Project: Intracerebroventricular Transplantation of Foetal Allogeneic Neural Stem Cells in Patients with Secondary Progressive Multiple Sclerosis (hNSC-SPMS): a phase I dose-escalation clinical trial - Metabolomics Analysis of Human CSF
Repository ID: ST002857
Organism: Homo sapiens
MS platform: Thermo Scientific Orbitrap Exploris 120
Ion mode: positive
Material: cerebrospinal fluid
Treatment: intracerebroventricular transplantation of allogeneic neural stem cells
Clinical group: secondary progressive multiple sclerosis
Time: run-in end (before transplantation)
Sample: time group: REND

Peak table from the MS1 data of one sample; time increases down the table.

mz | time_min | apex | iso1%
355.246 | 2.52 | 8.0e5 | -
123.964 | 2.52 | 1.9e5 | -
641.837 | 2.52 | 7.9e4 | -
696.938 | 2.52 | 6.5e4 | -
329.159 | 2.52 | 4.8e4 | -
113.071 | 2.53 | 6.3e5 | -
124.087 | 2.53 | 3.8e5 | -
83.060 | 2.53 | 3.5e5 | -
87.092 | 2.53 | 1.8e5 | -
449.079 | 2.53 | 1.0e5 | -
101.071 | 2.53 | 9.1e4 | -
595.382 | 2.53 | 8.4e4 | -
556.860 | 2.53 | 8.1e4 | -
682.430 | 2.53 | 6.0e4 | -
656.920 | 2.53 | 5.3e4 | -
422.882 | 2.53 | 4.5e4 | -
929.225 | 2.53 | 4.4e4 | -
643.406 | 2.53 | 4.0e4 | -
674.100 | 2.53 | 4.0e4 | -
551.356 | 2.54 | 1.2e5 | -
261.131 | 2.54 | 6.1e4 | -
618.064 | 2.54 | 5.3e4 | -
701.138 | 2.54 | 4.3e4 | -
633.151 | 2.54 | 3.8e5 | -
781.188 | 2.54 | 1.5e5 | -
352.246 | 2.54 | 1.2e5 | -
560.132 | 2.54 | 1.1e5 | -
561.129 | 2.54 | 8.0e4 | 29
629.196 | 2.54 | 7.8e4 | -
621.078 | 2.54 | 7.4e4 | 58
630.193 | 2.54 | 5.8e4 | 48
649.423 | 2.54 | 5.6e4 | -
561.111 | 2.55 | 4.6e5 | 35
285.242 | 2.55 | 3.5e5 | -
303.253 | 2.55 | 3.5e5 | -
857.186 | 2.55 | 3.1e5 | 79
507.329 | 2.55 | 1.9e5 | 36
593.158 | 2.55 | 1.2e5 | 51
933.203 | 2.55 | 9.3e4 | 48
852.231 | 2.55 | 8.8e4 | 86
304.894 | 2.55 | 6.6e4 | -
651.125 | 2.55 | 4.8e4 | 65
769.115 | 2.55 | 4.7e4 | -
861.182 | 2.55 | 4.6e4 | -
521.119 | 2.55 | 4.3e4 | -
556.155 | 2.55 | 4.0e4 | -
113.071 | 2.55 | 3.8e5 | -
623.057 | 2.55 | 3.4e5 | 46
618.102 | 2.55 | 2.9e5 | 43
463.303 | 2.55 | 2.7e5 | 28
124.087 | 2.55 | 2.7e5 | -
691.044 | 2.55 | 2.4e5 | 45
346.272 | 2.55 | 2.2e5 | 19
931.203 | 2.55 | 1.3e5 | -
713.026 | 2.55 | 1.1e5 | -
712.129 | 2.55 | 8.0e4 | -
645.039 | 2.55 | 7.5e4 | -
163.098 | 2.55 | 6.7e4 | -
662.424 | 2.55 | 4.1e4 | -
419.277 | 2.56 | 3.0e5 | 26
395.277 | 2.56 | 2.8e5 | 17
628.195 | 2.56 | 1.7e5 | -
636.148 | 2.56 | 6.1e4 | -
689.160 | 2.56 | 5.2e4 | -
414.321 | 2.56 | 4.8e4 | -
324.290 | 2.56 | 4.7e4 | -
912.198 | 2.56 | 4.4e4 | 59
375.251 | 2.56 | 3.1e5 | 24
392.314 | 2.56 | 2.5e5 | 22
390.298 | 2.56 | 2.2e5 | -
363.251 | 2.56 | 1.3e5 | -
783.166 | 2.56 | 7.6e4 | 50
370.332 | 2.56 | 6.6e4 | -
688.162 | 2.56 | 4.0e4 | -
539.048 | 2.56 | 1.5e5 | -
431.068 | 2.56 | 1.3e5 | 31
637.109 | 2.56 | 9.6e4 | 44
471.061 | 2.56 | 8.4e4 | -
110.522 | 2.56 | 6.1e4 | -
368.316 | 2.56 | 4.3e4 | -
278.248 | 2.57 | 1.2e5 | -
334.311 | 2.57 | 9.0e4 | -
621.089 | 2.58 | 3.0e5 | -
415.303 | 2.58 | 2.6e5 | -
225.043 | 2.58 | 1.6e5 | -
443.240 | 2.58 | 1.2e5 | -
322.078 | 2.58 | 7.4e5 | -
467.124 | 2.58 | 6.7e5 | 32
484.151 | 2.58 | 6.1e5 | -
543.072 | 2.58 | 5.9e5 | -
341.266 | 2.58 | 5.0e5 | -
702.864 | 2.58 | 4.9e5 | -
508.189 | 2.58 | 4.8e5 | 40
770.851 | 2.58 | 4.5e5 | -
150.044 | 2.58 | 4.0e5 | -
73.047 | 2.58 | 3.8e5 | -
270.978 | 2.58 | 3.4e5 | -
207.033 | 2.58 | 3.1e5 | -
191.071 | 2.58 | 2.7e5 | -
711.058 | 2.58 | 2.5e5 | -
